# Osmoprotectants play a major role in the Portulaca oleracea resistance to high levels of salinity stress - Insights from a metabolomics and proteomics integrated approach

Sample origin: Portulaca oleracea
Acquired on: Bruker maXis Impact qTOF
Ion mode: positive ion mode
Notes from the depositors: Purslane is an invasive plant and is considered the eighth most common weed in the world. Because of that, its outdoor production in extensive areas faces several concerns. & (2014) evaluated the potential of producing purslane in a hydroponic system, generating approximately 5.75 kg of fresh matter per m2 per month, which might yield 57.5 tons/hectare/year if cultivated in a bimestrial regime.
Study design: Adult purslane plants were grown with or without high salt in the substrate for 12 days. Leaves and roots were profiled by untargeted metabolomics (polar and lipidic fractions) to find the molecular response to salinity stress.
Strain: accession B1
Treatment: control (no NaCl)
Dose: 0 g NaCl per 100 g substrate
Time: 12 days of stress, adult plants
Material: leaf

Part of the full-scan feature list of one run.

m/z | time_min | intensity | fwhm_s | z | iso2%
225.1 | 3.36 | 1.2e3 | 4 | - | -
149.0 | 3.42 | 2.4e3 | 118 | - | -
142.0 | 3.48 | 1.7e3 | 10 | - | -
119.1 | 3.49 | 1.6e3 | 7 | - | -
142.0 | 3.56 | 1.4e3 | 3 | - | -
203.0 | 3.61 | 1.5e3 | 2 | - | -
86.1 | 3.62 | 1.5e3 | 3 | - | -
119.1 | 3.64 | 1.7e3 | 2 | - | -
142.0 | 3.71 | 1.9e3 | 8 | - | -
203.0 | 3.75 | 1.1e3 | 2 | - | -
119.1 | 3.76 | 1.9e3 | 13 | - | -
203.0 | 3.83 | 1.4e3 | 7 | - | -
119.1 | 3.95 | 1.6e3 | 11 | - | -
142.0 | 3.99 | 1.4e3 | 11 | - | -
159.0 | 3.99 | 1.2e3 | 5 | - | -
159.0 | 4.11 | 1.2e3 | 3 | - | -
285.3 | 4.13 | 1.1e3 | 3 | - | -
142.0 | 4.42 | 1.7e3 | 4 | - | -
142.0 | 4.47 | 1.7e3 | 3 | - | -
119.1 | 4.47 | 1.7e3 | 16 | - | -
225.1 | 4.53 | 1.2e3 | 3 | - | -
119.1 | 4.65 | 1.7e3 | 10 | - | -
203.0 | 4.72 | 1.2e3 | 3 | - | -
142.0 | 4.74 | 1.5e3 | 4 | - | -
285.3 | 4.74 | 1.2e3 | 3 | - | -
203.0 | 4.82 | 1.2e3 | 4 | - | -
102.1 | 4.84 | 1.8e3 | 4 | - | -
102.1 | 4.86 | 2.9e3 | 4 | - | -
123.1 | 4.87 | 2.1e3 | 3 | - | -
119.1 | 4.89 | 1.7e3 | 12 | - | -
203.0 | 4.89 | 1.1e3 | 2 | - | -
102.1 | 4.92 | 2.3e3 | 2 | - | -
650.2 | 4.92 | 1.8e3 | 2 | - | -
102.1 | 4.94 | 2.3e3 | 3 | - | -
102.1 | 4.98 | 1.6e3 | 9 | - | -
285.3 | 5.08 | 1.3e3 | 4 | - | -
532.2 | 5.09 | 2.8e3 | 7 | - | -
301.1 | 5.12 | 1.8e3 | 2 | - | -
537.1 | 5.13 | 1.4e3 | 4 | - | -
782.3 | 5.14 | 1.8e3 | 2 | - | -
268.1 | 5.30 | 2.5e3 | 3 | - | -
704.2 | 5.37 | 1.8e3 | 3 | - | -
88.1 | 5.50 | 2.7e3 | 4 | - | -
119.1 | 5.57 | 1.5e3 | 6 | - | -
473.2 | 5.62 | 1.8e3 | 3 | - | -
252.2 | 5.62 | 1.5e3 | 4 | - | -
119.1 | 5.71 | 1.7e3 | 5 | - | -
252.2 | 5.72 | 1.8e3 | 10 | - | -
102.1 | 5.72 | 1.5e3 | 5 | - | -
195.1 | 5.76 | 1.5e3 | 4 | - | -
102.1 | 5.83 | 1.3e3 | 7 | - | -
222.1 | 5.90 | 1.9e3 | 18 | - | -
166.1 | 5.92 | 2.5e3 | 4 | - | -
151.1 | 5.96 | 1.3e3 | 2 | - | -
325.1 | 5.97 | 2.8e3 | 4 | - | -
141.1 | 5.97 | 2.1e3 | 3 | - | -
287.1 | 5.98 | 1.3e3 | 2 | - | -
163.0 | 5.98 | 2.3e3 | 3 | - | -
102.1 | 6.03 | 1.6e3 | 6 | - | -
127.1 | 6.06 | 2.2e3 | 2 | - | -
436.1 | 6.06 | 1.3e3 | 2 | - | -
149.0 | 6.08 | 2.3e3 | 63 | - | -
180.1 | 6.08 | 1.6e3 | 2 | - | -
208.1 | 6.10 | 2.1e3 | 6 | - | -
105.0 | 6.13 | 1.2e3 | 3 | - | -
458.2 | 6.19 | 2.3e3 | 3 | - | -
326.2 | 6.19 | 2.1e3 | 3 | - | -
87.0 | 6.20 | 1.4e3 | 5 | - | -
225.1 | 6.31 | 1.8e3 | 13 | - | -
343.1 | 6.31 | 2.8e3 | 3 | - | -
195.1 | 6.35 | 2.8e3 | 6 | - | -
220.1 | 6.36 | 1.8e3 | 2 | - | -
620.2 | 6.43 | 2.8e3 | 3 | - | -
654.2 | 6.43 | 2.5e3 | 3 | - | -
171.1 | 6.43 | 2.4e3 | 3 | - | -
675.1 | 6.43 | 1.6e3 | 2 | - | -
644.2 | 6.44 | 2.6e3 | 3 | - | -
163.0 | 6.45 | 1.7e3 | 3 | - | -
105.0 | 6.46 | 1.4e3 | 3 | - | -
330.2 | 6.50 | 2.0e3 | 2 | - | -
119.1 | 6.50 | 1.9e3 | 13 | - | -
370.0 | 6.52 | 2.6e3 | 6 | - | -
687.2 | 6.52 | 2.0e3 | 4 | - | -
494.2 | 6.53 | 1.8e3 | 2 | - | -
251.1 | 6.54 | 2.1e3 | 3 | - | -
299.1 | 6.55 | 2.2e3 | 3 | - | -
187.0 | 6.55 | 1.4e3 | 4 | - | -
340.1 | 6.55 | 2.1e3 | 5 | - | -
119.1 | 6.55 | 1.6e3 | 18 | - | -
245.1 | 6.56 | 2.1e3 | 3 | - | -
163.1 | 6.56 | 1.8e3 | 4 | - | -
252.2 | 6.56 | 2.6e3 | 16 | - | -
225.1 | 6.57 | 1.6e3 | 4 | - | -
225.1 | 6.64 | 1.8e3 | 5 | - | -
395.1 | 6.65 | 1.3e3 | 2 | - | -
285.3 | 6.67 | 1.3e3 | 4 | - | -
208.1 | 6.72 | 2.3e3 | 5 | - | -
105.0 | 6.76 | 2.1e3 | 6 | - | -
345.1 | 6.82 | 2.2e3 | 3 | - | -
474.2 | 6.82 | 1.5e3 | 2 | - | -
375.1 | 6.82 | 2.2e3 | 3 | - | -
433.1 | 6.83 | 2.5e3 | 3 | - | -
339.2 | 6.90 | 2.0e3 | 4 | - | -
600.2 | 6.90 | 1.7e3 | 3 | - | -
321.1 | 6.91 | 1.6e3 | 2 | - | -
146.1 | 6.93 | 1.8e3 | 3 | - | -
192.1 | 6.94 | 1.4e3 | 2 | - | -
318.2 | 7.01 | 2.9e3 | 3 | - | -
375.1 | 7.01 | 1.8e3 | 2 | - | -
345.1 | 7.02 | 2.2e3 | 3 | - | -
339.1 | 7.02 | 1.4e3 | 3 | - | -
181.0 | 7.03 | 2.1e3 | 3 | - | -
346.1 | 7.03 | 1.5e3 | 2 | - | -
368.1 | 7.06 | 2.4e3 | 3 | - | -
241.1 | 7.09 | 2.4e3 | 6 | - | -
225.1 | 7.09 | 1.5e3 | 9 | - | -
223.1 | 7.09 | 1.5e3 | 1 | - | -
844.3 | 7.11 | 1.6e3 | 2 | - | -
815.3 | 7.16 | 2.2e3 | 4 | - | -
491.2 | 7.17 | 1.6e3 | 4 | - | -
195.1 | 7.19 | 2.1e3 | 3 | - | -
223.1 | 7.19 | 2.0e3 | 4 | - | -
420.2 | 7.35 | 2.8e3 | 4 | - | -
304.1 | 7.35 | 2.8e3 | 3 | - | -
225.1 | 7.36 | 1.7e3 | 3 | - | -
105.0 | 7.36 | 1.2e3 | 4 | - | -
181.0 | 7.39 | 1.8e3 | 3 | - | -
96.5 | 7.39 | 1.3e3 | 3 | - | -
360.1 | 7.40 | 2.7e3 | 3 | - | -
208.1 | 7.40 | 2.5e3 | 5 | - | -
403.2 | 7.41 | 1.7e3 | 2 | - | -
193.1 | 7.41 | 2.7e3 | 3 | - | -
439.2 | 7.42 | 2.1e3 | 3 | - | -
191.1 | 7.42 | 1.8e3 | 3 | - | -
425.2 | 7.42 | 1.7e3 | 2 | - | -
355.1 | 7.44 | 2.1e3 | 3 | - | -
163.0 | 7.45 | 2.1e3 | 7 | - | -
327.2 | 7.45 | 2.8e3 | 3 | - | -
344.2 | 7.47 | 1.8e3 | 2 | - | -
844.3 | 7.47 | 1.4e3 | 3 | - | -
147.0 | 7.48 | 2.0e3 | 4 | - | -
411.2 | 7.49 | 1.4e3 | 2 | - | -
105.0 | 7.49 | 1.3e3 | 4 | - | -
177.1 | 7.51 | 1.7e3 | 6 | - | -
305.1 | 7.54 | 2.5e3 | 2 | - | -
721.2 | 7.55 | 2.5e3 | 3 | - | -
211.1 | 7.55 | 2.6e3 | 4 | - | -
96.5 | 7.63 | 1.5e3 | 7 | - | -
147.0 | 7.64 | 1.9e3 | 4 | - | -
682.2 | 7.65 | 1.4e3 | 2 | - | -
411.2 | 7.65 | 2.1e3 | 8 | - | -
380.1 | 7.69 | 1.6e3 | 3 | - | -
371.2 | 7.70 | 1.8e3 | 3 | - | -
193.2 | 7.70 | 1.4e3 | 3 | - | -
410.0 | 7.70 | 1.2e3 | 1 | - | -
504.2 | 7.70 | 2.0e3 | 2 | - | -
388.3 | 7.70 | 1.8e3 | 2 | - | -
180.1 | 7.71 | 1.6e3 | 2 | - | -
411.2 | 7.72 | 2.0e3 | 2 | - | -
225.1 | 7.72 | 1.7e3 | 19 | - | -
153.1 | 7.74 | 2.3e3 | 3 | - | -
427.1 | 7.75 | 1.8e3 | 5 | - | -
207.1 | 7.75 | 1.6e3 | 3 | - | -
409.2 | 7.75 | 2.7e3 | 4 | - | -
404.2 | 7.76 | 1.4e3 | 2 | - | -
828.3 | 7.78 | 2.9e3 | 3 | - | -
119.1 | 7.78 | 1.9e3 | 58 | - | -
105.0 | 7.78 | 1.4e3 | 3 | - | -
181.0 | 7.79 | 2.6e3 | 4 | - | -
163.0 | 7.79 | 1.6e3 | 3 | - | -
209.1 | 7.81 | 1.4e3 | 3 | - | -
119.1 | 7.90 | 1.7e3 | 17 | - | -
207.1 | 7.91 | 2.7e3 | 3 | - | -
387.2 | 7.91 | 1.6e3 | 2 | - | -
409.2 | 7.92 | 2.0e3 | 3 | - | -
487.1 | 7.92 | 1.6e3 | 2 | - | -
432.3 | 7.93 | 1.6e3 | 2 | - | -
641.2 | 7.93 | 2.2e3 | 3 | - | -
658.2 | 7.94 | 1.8e3 | 3 | - | -
177.1 | 7.97 | 2.8e3 | 1 | - | -
96.0 | 7.97 | 1.4e3 | 3 | - | -
666.2 | 7.97 | 2.3e3 | 3 | - | -
434.2 | 7.97 | 1.8e3 | 2 | - | -
237.1 | 7.98 | 1.9e3 | 3 | - | -
844.2 | 8.02 | 2.4e3 | 3 | - | -
209.2 | 8.03 | 2.0e3 | 2 | - | -
406.2 | 8.06 | 2.5e3 | 3 | - | -
411.2 | 8.06 | 2.3e3 | 3 | - | -
696.2 | 8.11 | 2.0e3 | 2 | - | -
96.0 | 8.11 | 1.5e3 | 7 | - | -
1004.3 | 8.12 | 1.8e3 | 3 | - | -
96.5 | 8.15 | 1.3e3 | 5 | - | -
105.0 | 8.17 | 1.6e3 | 5 | - | -
610.3 | 8.28 | 2.3e3 | 3 | - | -
383.1 | 8.31 | 2.2e3 | 3 | - | -
225.1 | 8.31 | 1.5e3 | 8 | - | -
96.0 | 8.34 | 1.7e3 | 8 | - | -
251.1 | 8.37 | 2.3e3 | 3 | - | -
273.1 | 8.37 | 2.2e3 | 3 | - | -
339.1 | 8.37 | 2.0e3 | 7 | - | -
